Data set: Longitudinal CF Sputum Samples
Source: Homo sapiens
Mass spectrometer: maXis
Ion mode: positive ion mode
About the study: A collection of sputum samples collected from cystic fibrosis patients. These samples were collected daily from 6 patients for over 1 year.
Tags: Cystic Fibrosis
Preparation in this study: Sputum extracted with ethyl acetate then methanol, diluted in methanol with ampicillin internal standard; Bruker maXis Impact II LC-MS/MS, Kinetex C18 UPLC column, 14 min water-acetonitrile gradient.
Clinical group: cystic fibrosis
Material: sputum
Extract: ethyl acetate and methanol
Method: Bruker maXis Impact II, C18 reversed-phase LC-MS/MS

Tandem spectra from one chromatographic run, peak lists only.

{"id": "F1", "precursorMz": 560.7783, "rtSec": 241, "mass_to_charge": [136.074, 201.122, 223.109, 231.171, 251.100, 252.102, 287.134, 316.150, 370.166, 380.146, 381.142, 381.169, 398.165, 466.233, 469.244, 493.226, 497.228, 498.236], "height": [14, 16, 87, 31, 67, 18, 34, 30, 16, 100, 25, 18, 73, 16, 14, 45, 30, 21]}

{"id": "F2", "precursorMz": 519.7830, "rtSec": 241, "mass_to_charge": [86.099, 120.083, 132.104, 172.115, 197.128, 207.122, 215.140, 216.143, 235.120, 236.123, 243.134, 244.138, 279.171, 287.135, 398.183, 399.259, 459.237, 477.244], "height": [44, 31, 45, 13, 18, 32, 100, 14, 99, 28, 54, 16, 33, 15, 49, 14, 15, 25]}

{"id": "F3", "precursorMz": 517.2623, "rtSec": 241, "mass_to_charge": [86.102, 102.058, 120.086, 132.104, 143.120, 199.110, 215.138, 235.119, 245.189, 268.166, 279.168, 293.116, 319.150, 338.167, 398.184, 449.247, 459.235, 477.239], "height": [40, 25, 33, 26, 18, 18, 100, 80, 16, 20, 29, 21, 18, 19, 19, 20, 28, 18]}

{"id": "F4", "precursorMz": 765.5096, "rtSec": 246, "mass_to_charge": [185.170, 265.147, 434.298, 511.323, 546.368, 547.360, 547.415, 571.324, 592.414, 607.420, 608.417, 644.307, 684.681, 704.453, 705.467, 724.684, 762.451, 765.517], "height": [11, 15, 12, 11, 100, 38, 12, 11, 12, 31, 26, 12, 11, 78, 27, 11, 12, 27]}

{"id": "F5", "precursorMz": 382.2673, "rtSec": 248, "mass_to_charge": [83.052, 88.081, 98.063, 115.096, 116.073, 116.110, 129.103, 146.067, 158.119, 159.123, 189.001, 202.107, 222.060, 238.177, 299.100, 304.211, 305.207, 359.192], "height": [37, 10, 8, 7, 18, 43, 8, 7, 100, 15, 8, 8, 9, 9, 8, 34, 8, 8]}

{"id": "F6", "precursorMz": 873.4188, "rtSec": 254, "mass_to_charge": [158.047, 203.080, 256.164, 264.138, 388.099, 473.191, 501.188, 541.256, 572.219, 573.224, 643.251, 644.254, 722.646, 734.487, 750.603, 756.350, 860.849, 867.374], "height": [9, 9, 10, 9, 52, 23, 44, 10, 100, 49, 84, 19, 9, 13, 9, 19, 11, 9]}

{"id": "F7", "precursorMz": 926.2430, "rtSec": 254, "mass_to_charge": [316.187, 341.183, 390.206, 458.244, 632.333, 633.324, 645.348, 692.054, 732.384, 780.438, 809.410, 847.384, 868.842, 922.003, 922.903, 923.009, 923.929, 924.007], "height": [7, 20, 7, 9, 20, 7, 10, 7, 8, 8, 7, 6, 7, 100, 9, 63, 7, 26]}

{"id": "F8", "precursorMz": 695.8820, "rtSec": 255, "mass_to_charge": [120.085, 129.106, 240.096, 258.107, 265.154, 329.181, 357.178, 358.179, 393.245, 428.212, 429.215, 506.339, 527.283, 528.282, 529.260, 563.804, 613.344, 614.319], "height": [14, 13, 23, 79, 19, 30, 100, 31, 28, 73, 21, 11, 26, 12, 13, 19, 27, 17]}

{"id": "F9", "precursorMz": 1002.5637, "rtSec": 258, "mass_to_charge": [159.092, 315.167, 373.185, 428.252, 486.273, 517.288, 669.342, 670.335, 687.346, 782.409, 783.429, 800.424, 801.430, 816.450, 913.518, 914.520, 915.498, 1002.567], "height": [20, 24, 29, 16, 18, 26, 24, 17, 25, 49, 27, 20, 15, 23, 24, 17, 22, 100]}

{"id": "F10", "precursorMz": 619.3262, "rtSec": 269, "mass_to_charge": [120.084, 129.104, 181.095, 207.113, 221.130, 228.139, 250.189, 302.151, 305.026, 325.143, 337.118, 411.988, 449.220, 465.292, 513.169, 526.255, 540.001, 558.017], "height": [85, 54, 32, 100, 34, 72, 37, 59, 37, 58, 38, 34, 35, 44, 41, 32, 51, 43]}

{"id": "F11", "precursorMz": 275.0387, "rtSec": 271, "mass_to_charge": [91.057, 103.055, 123.003, 124.007, 124.998, 128.065, 130.080, 132.964, 134.961, 144.045, 158.977, 160.974, 162.026, 192.056, 203.089, 217.029, 226.054, 240.055], "height": [4, 4, 14, 6, 6, 17, 3, 9, 5, 4, 100, 51, 4, 4, 8, 4, 3, 5]}

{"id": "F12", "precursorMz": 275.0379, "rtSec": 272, "mass_to_charge": [89.040, 123.000, 123.085, 124.011, 125.001, 128.064, 128.124, 130.083, 131.984, 132.972, 158.978, 159.983, 160.974, 162.025, 163.026, 178.081, 189.065, 221.075], "height": [5, 17, 2, 5, 3, 10, 3, 3, 3, 3, 100, 9, 35, 3, 3, 3, 3, 3]}

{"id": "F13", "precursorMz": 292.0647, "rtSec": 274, "mass_to_charge": [107.052, 123.002, 124.008, 128.064, 129.071, 130.074, 131.055, 132.959, 158.978, 159.983, 160.976, 161.013, 175.033, 202.080, 203.092, 204.096, 238.055, 240.055], "height": [3, 14, 4, 14, 9, 4, 3, 4, 100, 4, 36, 4, 3, 6, 5, 4, 3, 4]}

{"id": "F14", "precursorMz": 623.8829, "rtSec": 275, "mass_to_charge": [134.023, 187.144, 215.142, 217.077, 229.152, 300.112, 342.099, 455.209, 469.287, 485.163, 511.273, 523.972, 528.835, 553.278, 578.822, 619.905, 622.027, 622.111], "height": [6, 12, 8, 5, 7, 6, 6, 6, 6, 6, 6, 6, 8, 5, 5, 5, 100, 7]}

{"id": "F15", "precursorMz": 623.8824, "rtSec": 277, "mass_to_charge": [86.100, 120.082, 159.089, 187.141, 189.123, 247.113, 275.043, 293.214, 319.220, 401.261, 478.996, 526.090, 559.225, 586.831, 604.728, 617.199, 621.634, 622.027], "height": [8, 6, 5, 5, 7, 11, 5, 5, 6, 7, 6, 9, 6, 6, 6, 7, 6, 100]}

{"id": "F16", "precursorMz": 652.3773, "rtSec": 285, "mass_to_charge": [115.090, 120.085, 129.109, 229.156, 230.163, 336.237, 341.255, 407.902, 471.276, 512.191, 524.240, 537.343, 559.298, 630.817, 635.019, 636.368, 644.572, 649.255], "height": [11, 19, 10, 100, 11, 9, 9, 10, 9, 10, 9, 10, 11, 12, 10, 10, 11, 10]}

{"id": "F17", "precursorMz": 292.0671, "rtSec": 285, "mass_to_charge": [111.045, 115.055, 123.002, 123.085, 125.021, 128.065, 129.074, 130.079, 145.056, 158.978, 159.041, 159.981, 160.976, 171.019, 205.095, 212.045, 216.097, 217.089], "height": [3, 2, 14, 3, 3, 9, 10, 3, 3, 100, 2, 11, 55, 2, 2, 3, 3, 3]}

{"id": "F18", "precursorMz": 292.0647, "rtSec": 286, "mass_to_charge": [91.058, 107.075, 111.047, 123.000, 125.000, 128.063, 129.072, 155.060, 158.978, 160.975, 193.062, 198.986, 204.052, 212.037, 225.043, 240.068, 275.037, 290.135], "height": [3, 3, 3, 4, 7, 7, 17, 4, 100, 31, 3, 3, 3, 3, 5, 3, 5, 3]}

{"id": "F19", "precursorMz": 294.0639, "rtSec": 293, "mass_to_charge": [123.001, 124.998, 128.063, 129.073, 130.079, 158.977, 159.981, 160.976, 161.976, 162.974, 204.096], "height": [5, 3, 6, 13, 2, 100, 9, 62, 5, 9, 3]}

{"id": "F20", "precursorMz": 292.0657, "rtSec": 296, "mass_to_charge": [123.003, 128.065, 129.074, 130.076, 158.978, 159.981, 160.976, 161.978], "height": [6, 6, 10, 2, 100, 10, 51, 5]}

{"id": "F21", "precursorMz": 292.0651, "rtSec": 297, "mass_to_charge": [123.001, 124.009, 128.064, 129.070, 158.977, 159.981, 160.974, 204.094, 240.071], "height": [6, 3, 10, 13, 100, 8, 49, 2, 2]}

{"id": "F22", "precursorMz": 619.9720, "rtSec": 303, "mass_to_charge": [148.075, 157.061, 182.084, 184.078, 192.082, 235.116, 275.037, 276.041, 292.071, 296.073, 374.157, 468.060, 485.010, 488.934, 562.297, 564.341, 570.560, 596.940], "height": [44, 47, 39, 42, 45, 39, 95, 100, 65, 42, 53, 42, 52, 42, 47, 56, 66, 41]}

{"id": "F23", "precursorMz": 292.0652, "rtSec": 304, "mass_to_charge": [123.002, 124.009, 128.065, 129.072, 158.978, 159.981, 160.975, 205.102], "height": [6, 2, 8, 13, 100, 8, 53, 3]}

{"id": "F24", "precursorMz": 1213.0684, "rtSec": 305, "mass_to_charge": [129.081, 158.978, 160.977, 174.036, 275.038, 275.095, 275.169, 276.040, 277.035, 278.039, 279.033, 292.061, 356.155, 371.075, 383.153, 686.357, 922.013, 923.024], "height": [3, 4, 11, 3, 100, 3, 5, 14, 42, 7, 5, 10, 4, 4, 3, 3, 16, 7]}

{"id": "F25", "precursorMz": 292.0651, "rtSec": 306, "mass_to_charge": [123.002, 128.064, 129.071, 158.978, 159.981, 160.975, 205.102], "height": [6, 6, 13, 100, 8, 54, 3]}

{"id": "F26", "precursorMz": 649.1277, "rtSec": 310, "mass_to_charge": [157.047, 158.975, 160.973, 169.138, 177.000, 187.113, 215.140, 275.039, 275.122, 277.043, 307.059, 308.090, 312.191, 325.221, 473.209, 514.786, 521.279, 556.318], "height": [10, 22, 16, 8, 11, 9, 10, 100, 9, 10, 9, 12, 30, 8, 11, 9, 16, 11]}

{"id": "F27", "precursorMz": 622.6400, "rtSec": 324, "mass_to_charge": [86.099, 97.069, 102.063, 129.067, 136.081, 139.008, 140.072, 188.104, 216.099, 253.116, 347.170, 528.869, 550.276, 583.956, 612.347, 616.291, 616.967, 617.297], "height": [48, 23, 22, 22, 54, 23, 27, 100, 48, 45, 22, 25, 51, 49, 23, 37, 28, 29]}

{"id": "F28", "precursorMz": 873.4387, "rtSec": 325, "mass_to_charge": [143.121, 175.095, 203.089, 207.062, 260.099, 345.190, 373.195, 399.191, 456.145, 504.222, 658.383, 703.371, 740.994, 775.911, 804.410, 805.079, 871.440, 871.771], "height": [7, 14, 12, 8, 8, 21, 13, 7, 6, 7, 6, 8, 6, 8, 21, 7, 52, 100]}

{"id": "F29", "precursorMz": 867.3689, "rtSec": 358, "mass_to_charge": [129.108, 256.100, 265.246, 339.142, 437.188, 453.167, 454.184, 491.759, 603.531, 604.544, 605.549, 606.542, 607.557, 645.677, 699.920, 702.810, 776.324, 797.834], "height": [7, 9, 7, 7, 12, 100, 18, 9, 14, 9, 19, 12, 14, 10, 7, 9, 7, 10]}

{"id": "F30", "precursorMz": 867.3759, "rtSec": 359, "mass_to_charge": [95.089, 167.177, 169.987, 183.149, 294.118, 359.214, 367.316, 437.186, 438.192, 453.168, 454.176, 455.166, 584.525, 591.468, 605.544, 606.560, 655.206, 762.427], "height": [9, 9, 11, 8, 7, 8, 8, 10, 13, 100, 18, 20, 7, 7, 46, 36, 10, 11]}

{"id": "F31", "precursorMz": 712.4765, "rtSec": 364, "mass_to_charge": [119.089, 135.085, 195.024, 250.256, 262.251, 277.034, 280.262, 281.144, 281.265, 295.158, 298.273, 371.224, 382.044, 409.187, 437.193, 438.190, 453.164, 568.963], "height": [3, 4, 6, 5, 7, 6, 100, 5, 24, 4, 12, 3, 3, 3, 25, 9, 4, 4]}

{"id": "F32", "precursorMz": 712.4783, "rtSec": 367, "mass_to_charge": [209.191, 250.252, 262.252, 280.264, 281.268, 282.271, 298.274, 300.288, 437.192, 438.201, 453.168, 676.570], "height": [2, 5, 3, 100, 16, 5, 13, 2, 8, 2, 2, 2]}

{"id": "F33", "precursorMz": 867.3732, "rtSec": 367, "mass_to_charge": [210.075, 231.112, 241.230, 260.102, 267.269, 408.994, 437.205, 449.293, 453.166, 454.171, 455.166, 456.173, 457.161, 605.554, 606.557, 607.545, 655.602, 844.035], "height": [5, 5, 5, 4, 5, 4, 5, 5, 100, 39, 11, 6, 6, 21, 5, 4, 4, 5]}

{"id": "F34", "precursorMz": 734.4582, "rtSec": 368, "mass_to_charge": [184.075, 186.073, 216.095, 339.292, 399.243, 437.192, 438.196, 591.570, 695.298], "height": [10, 2, 2, 4, 2, 100, 20, 4, 2]}

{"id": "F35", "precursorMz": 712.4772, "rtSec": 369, "mass_to_charge": [120.083, 169.097, 184.072, 268.268, 280.262, 281.267, 283.292, 287.172, 298.269, 341.149, 368.094, 377.992, 400.867, 437.188, 467.162, 582.938, 606.524, 631.378], "height": [5, 5, 4, 4, 100, 21, 4, 4, 14, 4, 4, 4, 4, 19, 6, 5, 4, 5]}

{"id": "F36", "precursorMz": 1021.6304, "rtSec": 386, "mass_to_charge": [104.109, 184.073, 184.150, 200.106, 277.154, 332.146, 361.273, 368.159, 409.986, 520.342, 521.336, 524.269, 538.534, 542.330, 546.262, 761.057, 827.470, 944.273], "height": [17, 56, 12, 9, 10, 8, 12, 8, 9, 100, 9, 39, 8, 11, 15, 12, 11, 8]}

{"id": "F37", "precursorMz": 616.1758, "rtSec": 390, "mass_to_charge": [110.072, 119.087, 132.101, 159.090, 213.079, 235.045, 264.267, 282.281, 286.987, 325.728, 337.105, 339.285, 389.934, 520.062, 554.209, 557.161, 559.279, 616.180], "height": [9, 7, 7, 8, 8, 8, 19, 15, 7, 7, 7, 11, 6, 7, 7, 33, 9, 100]}

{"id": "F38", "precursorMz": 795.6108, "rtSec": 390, "mass_to_charge": [132.090, 166.087, 184.075, 185.080, 192.187, 244.134, 266.257, 336.082, 338.255, 537.206, 546.254, 605.543, 606.552, 607.556, 608.564, 628.404, 654.551, 655.380], "height": [4, 3, 100, 9, 3, 3, 4, 3, 3, 4, 3, 5, 23, 17, 6, 3, 5, 3]}

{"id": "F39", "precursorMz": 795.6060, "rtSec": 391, "mass_to_charge": [124.124, 168.003, 184.075, 184.141, 185.077, 209.113, 265.254, 361.134, 437.196, 605.538, 606.544, 607.559, 608.546, 655.578, 710.432, 751.990, 791.560, 795.614], "height": [4, 3, 100, 3, 7, 3, 3, 3, 3, 5, 15, 17, 8, 5, 4, 3, 4, 6]}

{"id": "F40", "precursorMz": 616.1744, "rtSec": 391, "mass_to_charge": [97.071, 138.058, 186.082, 201.126, 264.267, 282.287, 294.984, 299.969, 325.074, 339.289, 368.164, 459.272, 470.337, 480.166, 557.166, 558.160, 559.171, 616.171], "height": [7, 11, 7, 6, 13, 7, 8, 7, 7, 30, 7, 7, 8, 8, 44, 8, 7, 100]}

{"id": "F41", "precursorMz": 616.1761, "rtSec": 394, "mass_to_charge": [123.118, 221.233, 252.269, 265.275, 282.279, 283.281, 284.301, 339.284, 340.290, 343.158, 431.184, 543.154, 557.164, 557.210, 558.176, 599.154, 614.173, 616.179], "height": [4, 4, 12, 5, 100, 10, 4, 7, 6, 4, 4, 4, 17, 7, 17, 4, 5, 69]}

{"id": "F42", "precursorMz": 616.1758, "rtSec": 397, "mass_to_charge": [138.058, 168.075, 232.109, 246.955, 252.271, 264.270, 282.277, 283.283, 393.067, 459.248, 543.165, 555.184, 557.170, 558.164, 559.172, 569.832, 614.174, 616.176], "height": [7, 6, 6, 6, 10, 10, 63, 10, 6, 12, 6, 6, 38, 36, 7, 6, 9, 100]}

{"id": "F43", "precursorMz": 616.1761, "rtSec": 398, "mass_to_charge": [246.990, 260.877, 264.267, 264.296, 266.281, 282.277, 283.145, 283.285, 339.285, 432.128, 462.295, 526.724, 544.892, 555.157, 557.164, 558.166, 614.186, 616.180], "height": [3, 5, 4, 5, 4, 23, 5, 8, 12, 5, 3, 3, 3, 5, 42, 28, 7, 100]}

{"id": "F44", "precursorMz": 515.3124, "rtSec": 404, "mass_to_charge": [86.103, 101.062, 104.111, 133.104, 146.984, 147.065, 164.998, 216.983, 301.147, 313.265, 314.296, 385.202, 401.722, 409.146, 459.246, 460.250, 478.323, 513.259], "height": [5, 5, 25, 4, 8, 5, 6, 4, 4, 7, 7, 4, 6, 5, 100, 10, 5, 4]}

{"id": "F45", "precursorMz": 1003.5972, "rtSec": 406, "mass_to_charge": [105.111, 184.075, 185.083, 229.149, 339.287, 340.296, 387.287, 459.243, 480.309, 485.269, 505.358, 522.353, 523.359, 524.282, 524.359, 525.266, 544.327, 742.778], "height": [2, 27, 5, 2, 41, 6, 3, 3, 19, 3, 5, 100, 32, 9, 7, 3, 6, 3]}

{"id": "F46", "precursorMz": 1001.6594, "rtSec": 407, "mass_to_charge": [184.074, 185.082, 287.081, 301.161, 339.286, 480.304, 480.378, 496.340, 504.347, 518.328, 522.353, 523.352, 524.397, 544.335, 545.332, 806.494, 894.436, 998.376], "height": [47, 5, 3, 3, 11, 4, 3, 3, 3, 3, 100, 27, 3, 12, 3, 3, 3, 3]}

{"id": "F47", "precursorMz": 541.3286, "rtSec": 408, "mass_to_charge": [104.110, 146.982, 167.093, 214.081, 267.118, 271.112, 274.066, 282.279, 339.288, 339.323, 344.902, 427.238, 433.299, 476.205, 485.266, 486.271, 539.700, 541.328], "height": [18, 55, 7, 6, 6, 7, 6, 6, 32, 6, 5, 5, 6, 6, 100, 10, 6, 12]}

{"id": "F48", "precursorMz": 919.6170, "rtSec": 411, "mass_to_charge": [104.110, 247.107, 266.287, 339.290, 383.293, 419.258, 422.295, 438.297, 439.306, 440.311, 459.261, 462.292, 480.306, 481.317, 482.314, 482.360, 483.359, 504.334], "height": [16, 6, 8, 11, 7, 7, 7, 30, 8, 11, 6, 19, 56, 21, 8, 100, 13, 24]}

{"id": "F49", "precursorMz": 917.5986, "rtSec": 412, "mass_to_charge": [104.110, 253.107, 339.289, 340.288, 419.272, 420.301, 438.293, 439.299, 462.296, 463.307, 480.305, 481.307, 482.260, 482.358, 483.363, 484.361, 504.343, 544.334], "height": [5, 3, 28, 6, 3, 3, 29, 8, 11, 4, 44, 13, 8, 100, 14, 3, 3, 3]}

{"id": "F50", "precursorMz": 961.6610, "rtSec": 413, "mass_to_charge": [104.109, 184.071, 339.287, 438.296, 445.262, 482.357, 483.357, 504.336, 522.353, 522.455, 523.353, 524.360, 525.271, 544.351], "height": [7, 4, 6, 13, 3, 10, 3, 3, 100, 2, 29, 9, 2, 4]}

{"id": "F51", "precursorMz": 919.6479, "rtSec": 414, "mass_to_charge": [184.074, 339.288, 420.282, 438.299, 462.290, 480.342, 481.348, 482.260, 482.357, 483.366, 485.262, 495.717, 502.327, 522.345, 544.338, 545.339, 655.587, 910.442], "height": [10, 9, 10, 18, 9, 100, 24, 20, 51, 23, 7, 8, 7, 10, 14, 20, 10, 8]}

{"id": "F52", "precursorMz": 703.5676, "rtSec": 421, "mass_to_charge": [101.069, 131.085, 184.074, 185.077, 186.077, 264.273, 306.282, 310.300, 337.279, 338.282, 339.289, 340.293, 356.167, 364.261, 438.301, 530.348, 561.529, 642.403], "height": [5, 4, 100, 8, 5, 5, 9, 5, 6, 6, 62, 12, 5, 9, 8, 7, 22, 6]}

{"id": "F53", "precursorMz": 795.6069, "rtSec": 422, "mass_to_charge": [163.145, 184.074, 185.078, 339.283, 606.552, 607.558, 655.561, 656.567, 795.612], "height": [3, 100, 8, 2, 19, 14, 3, 2, 7]}

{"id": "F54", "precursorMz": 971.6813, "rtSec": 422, "mass_to_charge": [173.020, 199.108, 264.268, 282.285, 364.893, 366.309, 446.292, 464.306, 465.329, 494.753, 506.324, 506.362, 508.278, 508.376, 509.373, 510.367, 572.330, 852.605], "height": [10, 5, 7, 5, 5, 6, 6, 22, 7, 4, 6, 11, 14, 100, 27, 7, 5, 5]}

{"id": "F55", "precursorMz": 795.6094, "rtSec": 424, "mass_to_charge": [125.002, 184.074, 185.076, 605.548, 606.551, 607.553, 608.561, 795.615], "height": [3, 100, 7, 5, 10, 8, 5, 5]}

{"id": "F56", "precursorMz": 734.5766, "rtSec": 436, "mass_to_charge": [87.060, 184.074, 185.077, 200.142, 211.208, 261.158, 264.280, 268.226, 269.227, 308.304, 339.295, 340.286, 382.269, 383.273, 450.334, 495.346, 591.535, 591.574], "height": [9, 100, 16, 7, 12, 8, 8, 27, 7, 14, 9, 12, 26, 18, 10, 14, 7, 35]}

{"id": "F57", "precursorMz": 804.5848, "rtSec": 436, "mass_to_charge": [91.059, 145.100, 184.075, 185.078, 185.130, 244.093, 267.120, 361.266, 361.353, 387.284, 447.345, 605.554, 606.561, 617.537, 619.563, 665.575, 767.257, 786.012], "height": [6, 5, 100, 8, 5, 6, 7, 19, 7, 6, 6, 6, 7, 5, 12, 6, 5, 5]}

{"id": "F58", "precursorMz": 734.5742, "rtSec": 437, "mass_to_charge": [83.091, 184.075, 308.307, 323.157, 339.296, 340.223, 340.306, 367.020, 383.276, 479.123, 495.360, 497.026, 591.569, 592.569, 593.567, 729.375, 731.562, 734.564], "height": [6, 100, 6, 4, 14, 5, 7, 5, 7, 4, 6, 6, 26, 19, 4, 5, 4, 5]}

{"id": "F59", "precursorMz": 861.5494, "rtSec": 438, "mass_to_charge": [97.103, 109.104, 137.130, 167.083, 184.074, 185.117, 283.031, 415.006, 601.517, 602.517, 603.534, 603.854, 604.543, 605.548, 606.567, 747.444, 857.688, 858.523], "height": [10, 17, 14, 9, 23, 11, 13, 12, 100, 27, 97, 10, 16, 82, 10, 9, 14, 9]}

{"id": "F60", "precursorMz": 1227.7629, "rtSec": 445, "mass_to_charge": [168.066, 204.087, 366.138, 366.197, 367.145, 384.161, 393.300, 502.497, 521.514, 524.360, 524.391, 525.382, 528.190, 612.634, 690.252, 747.621, 791.552, 1209.769], "height": [5, 7, 100, 4, 16, 5, 5, 5, 8, 9, 8, 5, 9, 5, 12, 7, 5, 7]}

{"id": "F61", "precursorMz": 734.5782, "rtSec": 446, "mass_to_charge": [97.104, 149.031, 163.077, 184.075, 185.070, 283.989, 308.293, 339.286, 340.294, 341.293, 393.296, 425.302, 436.060, 466.338, 590.542, 591.564, 592.569, 732.555], "height": [5, 5, 4, 100, 6, 5, 6, 9, 13, 6, 4, 4, 4, 4, 4, 18, 11, 5]}

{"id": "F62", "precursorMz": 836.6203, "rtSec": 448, "mass_to_charge": [111.120, 184.073, 201.121, 334.148, 361.276, 391.388, 459.209, 474.372, 575.513, 577.513, 578.518, 651.540, 653.554, 654.556, 655.568, 834.514, 834.609, 836.617], "height": [6, 100, 7, 7, 10, 6, 6, 8, 13, 9, 8, 16, 8, 7, 14, 6, 8, 8]}

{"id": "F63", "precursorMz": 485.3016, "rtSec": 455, "mass_to_charge": [146.000, 156.095, 176.993, 195.002, 211.130, 220.049, 227.129, 234.198, 334.957, 390.204, 423.283, 427.250, 445.269, 446.262, 449.269, 466.350, 470.347, 483.228], "height": [3, 4, 14, 7, 4, 3, 4, 4, 4, 4, 4, 8, 100, 5, 5, 3, 3, 4]}

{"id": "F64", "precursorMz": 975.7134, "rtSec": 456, "mass_to_charge": [184.080, 264.265, 283.295, 312.323, 392.298, 449.259, 466.328, 507.829, 508.370, 509.371, 510.295, 510.391, 511.391, 630.643, 631.635, 672.384, 742.586, 937.981], "height": [11, 25, 11, 13, 9, 9, 13, 10, 63, 24, 12, 100, 38, 16, 18, 9, 14, 9]}

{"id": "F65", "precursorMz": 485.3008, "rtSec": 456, "mass_to_charge": [176.992, 190.961, 195.010, 195.109, 275.173, 283.688, 312.319, 314.054, 337.005, 337.212, 342.306, 365.225, 365.302, 411.205, 427.262, 445.265, 446.271, 479.240], "height": [18, 9, 10, 9, 9, 10, 10, 9, 8, 8, 8, 9, 10, 8, 15, 100, 7, 8]}

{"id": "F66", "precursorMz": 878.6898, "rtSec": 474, "mass_to_charge": [184.074, 204.088, 381.230, 444.199, 491.507, 500.233, 501.243, 600.503, 601.517, 602.515, 603.523, 604.530, 605.555, 617.553, 618.468, 704.279, 817.608, 878.693], "height": [100, 5, 5, 5, 5, 7, 7, 6, 29, 9, 18, 14, 16, 5, 4, 5, 14, 16]}

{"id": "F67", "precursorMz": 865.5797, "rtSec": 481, "mass_to_charge": [86.102, 137.133, 184.076, 207.997, 263.232, 264.268, 267.267, 319.250, 325.173, 508.307, 602.521, 603.535, 604.538, 605.551, 606.562, 607.550, 684.583, 862.568], "height": [5, 5, 39, 4, 4, 5, 9, 4, 4, 4, 9, 57, 27, 100, 19, 13, 4, 5]}

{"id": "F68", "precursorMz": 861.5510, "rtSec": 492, "mass_to_charge": [109.105, 149.144, 184.075, 264.264, 267.262, 283.025, 321.205, 520.498, 523.356, 601.515, 602.513, 603.533, 604.534, 605.543, 606.550, 845.641, 857.701, 858.714], "height": [9, 7, 84, 12, 10, 8, 7, 7, 7, 29, 13, 100, 38, 79, 14, 8, 8, 8]}

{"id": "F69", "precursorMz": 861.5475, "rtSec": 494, "mass_to_charge": [109.101, 184.074, 184.100, 185.079, 264.270, 339.286, 341.303, 390.306, 520.500, 601.509, 602.502, 603.532, 604.532, 605.546, 675.512, 857.705, 858.582, 859.613], "height": [11, 72, 10, 15, 10, 11, 9, 10, 11, 21, 11, 100, 34, 49, 8, 8, 7, 7]}

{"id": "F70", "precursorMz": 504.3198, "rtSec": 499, "mass_to_charge": [91.057, 163.020, 173.136, 202.114, 263.050, 295.196, 319.102, 338.117, 339.298, 375.170, 376.163, 393.213, 431.231, 432.250, 455.211, 487.310, 488.345], "height": [4, 4, 4, 4, 9, 4, 20, 4, 4, 100, 5, 5, 21, 7, 5, 8, 4]}

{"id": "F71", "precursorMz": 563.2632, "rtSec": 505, "mass_to_charge": [86.099, 97.067, 104.110, 105.123, 184.073, 186.082, 225.220, 240.136, 278.246, 281.135, 282.282, 283.298, 310.309, 492.388, 501.324, 502.343, 503.280, 563.263], "height": [7, 4, 18, 4, 9, 4, 3, 3, 3, 4, 5, 3, 5, 4, 6, 10, 5, 100]}

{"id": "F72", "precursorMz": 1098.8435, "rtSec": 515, "mass_to_charge": [232.128, 287.328, 458.261, 459.249, 570.395, 709.507, 742.553, 742.675, 743.575, 764.559, 765.536, 768.590, 769.590, 770.590, 795.586, 796.609, 810.587, 835.628], "height": [8, 8, 8, 12, 8, 12, 10, 9, 9, 11, 9, 100, 23, 11, 12, 8, 10, 8]}

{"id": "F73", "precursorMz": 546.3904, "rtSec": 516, "mass_to_charge": [109.102, 119.092, 120.990, 124.120, 142.028, 173.026, 235.143, 263.142, 268.135, 304.301, 343.338, 374.378, 375.384, 392.385, 472.361, 501.319, 528.396, 546.389], "height": [7, 7, 7, 7, 6, 7, 6, 6, 8, 8, 7, 100, 31, 32, 23, 8, 9, 28]}

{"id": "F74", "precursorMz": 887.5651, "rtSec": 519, "mass_to_charge": [86.099, 155.011, 175.154, 184.075, 203.179, 283.019, 339.294, 341.309, 342.304, 606.566, 625.516, 626.511, 627.531, 628.537, 629.549, 883.723, 885.529, 887.552], "height": [9, 9, 10, 44, 10, 55, 8, 22, 10, 11, 13, 7, 100, 53, 33, 8, 11, 18]}
